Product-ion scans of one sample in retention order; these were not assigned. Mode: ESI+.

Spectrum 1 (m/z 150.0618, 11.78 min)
strong (>30%): 105.033 150.060
medium (5-30%): 106.038 121.064 122.022 126.977 126.994 132.001 142.050 148.034

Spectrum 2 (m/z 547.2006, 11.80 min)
strong (>30%): 337.104
medium (5-30%): 233.078 338.105 339.109
weak (<5%): 149.066 527.001

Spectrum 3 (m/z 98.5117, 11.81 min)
strong (>30%): 87.003 96.009
medium (5-30%): 86.009 90.950

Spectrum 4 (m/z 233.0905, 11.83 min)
strong (>30%): 105.034 170.911 187.937 197.016 201.930 209.060 215.029
medium (5-30%): 154.938 154.996 161.974 163.072 175.920 186.926 192.933 192.984 196.986 205.942 210.940 211.932 214.263 222.889 224.980 226.894 229.951

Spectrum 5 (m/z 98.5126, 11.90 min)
strong (>30%): 87.002 96.010
medium (5-30%): 86.006 86.882 90.946 95.012

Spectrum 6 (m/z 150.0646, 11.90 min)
strong (>30%): 105.032 150.062
medium (5-30%): 77.953 95.049 99.004 105.058 106.030 110.855 123.115 127.005
weak (<5%): 77.032 83.086

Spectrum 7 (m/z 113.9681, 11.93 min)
strong (>30%): 90.948 100.943 108.958

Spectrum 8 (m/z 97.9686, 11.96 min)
strong (>30%): 78.000 87.003 96.008

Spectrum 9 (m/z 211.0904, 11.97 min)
strong (>30%): 105.033 149.060
medium (5-30%): 150.064
weak (<5%): 90.909

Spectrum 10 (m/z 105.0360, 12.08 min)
strong (>30%): 105.033
medium (5-30%): 77.038 95.049 96.008

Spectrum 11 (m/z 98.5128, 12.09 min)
strong (>30%): 87.002 96.010
medium (5-30%): 90.949

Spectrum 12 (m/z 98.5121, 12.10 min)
strong (>30%): 87.005
medium (5-30%): 79.021 95.951 96.010 97.009

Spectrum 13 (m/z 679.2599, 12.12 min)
strong (>30%): 337.106 365.137
medium (5-30%): 338.100 366.139

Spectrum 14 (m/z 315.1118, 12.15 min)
strong (>30%): 149.059
medium (5-30%): 105.033 150.064

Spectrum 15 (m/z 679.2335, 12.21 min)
strong (>30%): 337.102 365.137
medium (5-30%): 338.113 366.140 367.136
weak (<5%): 365.060

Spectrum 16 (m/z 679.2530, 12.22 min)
strong (>30%): 337.104 365.138
medium (5-30%): 338.104 366.141
weak (<5%): 269.184

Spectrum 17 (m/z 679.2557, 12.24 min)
strong (>30%): 337.105 365.135
medium (5-30%): 338.104 365.086 366.141
weak (<5%): 357.377 538.306 557.273 575.997 613.917

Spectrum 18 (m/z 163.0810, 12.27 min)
strong (>30%): 105.034
medium (5-30%): 91.052 95.051 117.058 119.976 139.985 140.981 151.070
weak (<5%): 125.963 136.951

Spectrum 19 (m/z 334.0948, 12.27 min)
strong (>30%): 149.060
medium (5-30%): 105.033 150.065
weak (<5%): 149.033

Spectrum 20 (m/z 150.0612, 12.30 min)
strong (>30%): 105.034 150.063
medium (5-30%): 77.041 104.010 106.040 122.010 129.026 132.006 145.972 146.032
weak (<5%): 99.003 110.012 131.971 140.949 144.979

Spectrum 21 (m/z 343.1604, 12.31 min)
strong (>30%): 163.075
medium (5-30%): 105.033 164.080
weak (<5%): 283.027

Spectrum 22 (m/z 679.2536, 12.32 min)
strong (>30%): 337.105 365.137
medium (5-30%): 338.107 366.139

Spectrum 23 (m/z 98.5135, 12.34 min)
strong (>30%): 87.005 96.009

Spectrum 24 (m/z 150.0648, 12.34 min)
strong (>30%): 105.034 150.061
medium (5-30%): 77.039 80.024 106.038 111.041 132.008
weak (<5%): 89.057 140.951

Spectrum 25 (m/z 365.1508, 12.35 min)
strong (>30%): 105.034 160.992 164.074 195.128 197.014 215.888 243.104 251.100 261.109 297.950 302.881 306.985 311.872 315.905 319.842 325.187 330.005 331.083 338.835 339.041 343.843 345.221

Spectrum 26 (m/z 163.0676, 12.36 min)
strong (>30%): 105.034
medium (5-30%): 117.056 117.981 119.001 132.967 139.974 144.043 159.968

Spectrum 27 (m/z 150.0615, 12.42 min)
strong (>30%): 105.034 150.064
medium (5-30%): 77.037 106.037 110.979 140.953
weak (<5%): 105.070 107.041 131.968 146.031

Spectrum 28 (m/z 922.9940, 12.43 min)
strong (>30%): 247.931 565.968 677.977 789.991
medium (5-30%): 227.929 229.921 236.962 238.956 247.893 248.915 250.910 299.927 319.928 321.931 337.100 341.934 356.945 359.053 401.845 411.936 433.890 433.945 451.958 453.938 454.931 462.001 462.966 492.460 525.430 545.955 566.967 657.965 678.980 769.974 790.983 808.015

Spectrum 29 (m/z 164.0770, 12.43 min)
strong (>30%): 105.032
medium (5-30%): 91.057 100.990 106.041 117.054 137.012 140.943 164.078

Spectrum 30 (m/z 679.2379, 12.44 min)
strong (>30%): 337.107 365.135
medium (5-30%): 338.109 366.141

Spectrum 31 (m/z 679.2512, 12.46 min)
strong (>30%): 337.105 365.137
medium (5-30%): 338.109 365.053 366.141 367.158

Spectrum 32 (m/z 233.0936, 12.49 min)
strong (>30%): 105.033 218.066
medium (5-30%): 74.952 117.056 145.932 160.990 162.999 165.020 179.003 190.975 191.055 193.933 197.012 198.949 204.018 209.064 211.926 215.008 217.113 217.158

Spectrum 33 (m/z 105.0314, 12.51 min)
strong (>30%): 105.034
medium (5-30%): 77.038 95.049

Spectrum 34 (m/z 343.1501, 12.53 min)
strong (>30%): 105.033 163.074
medium (5-30%): 164.080

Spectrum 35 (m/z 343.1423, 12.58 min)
strong (>30%): 105.033 163.074
medium (5-30%): 164.079
weak (<5%): 163.050

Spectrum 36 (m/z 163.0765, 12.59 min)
strong (>30%): 105.033 163.076
medium (5-30%): 130.045 154.189
weak (<5%): 97.101 116.964 119.974 120.086 131.053 139.051

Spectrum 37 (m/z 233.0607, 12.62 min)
strong (>30%): 105.034 197.012 215.018 218.065 224.126 229.933
medium (5-30%): 123.079 149.005 161.933 173.077 195.002 204.924 209.073

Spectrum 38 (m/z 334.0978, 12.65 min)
strong (>30%): 149.059
medium (5-30%): 150.062
weak (<5%): 105.032 334.101

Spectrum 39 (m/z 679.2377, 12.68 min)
strong (>30%): 337.106 365.136
medium (5-30%): 338.111 366.134
weak (<5%): 367.148

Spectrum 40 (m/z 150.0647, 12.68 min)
strong (>30%): 105.034 150.064
medium (5-30%): 126.973 132.003 139.054
weak (<5%): 118.916 146.027

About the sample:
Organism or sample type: Homo sapiens
Instrument: maXis
Study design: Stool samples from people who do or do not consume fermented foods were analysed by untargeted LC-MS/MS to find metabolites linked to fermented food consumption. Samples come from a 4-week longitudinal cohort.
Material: feces
Project: Danone fermentation study
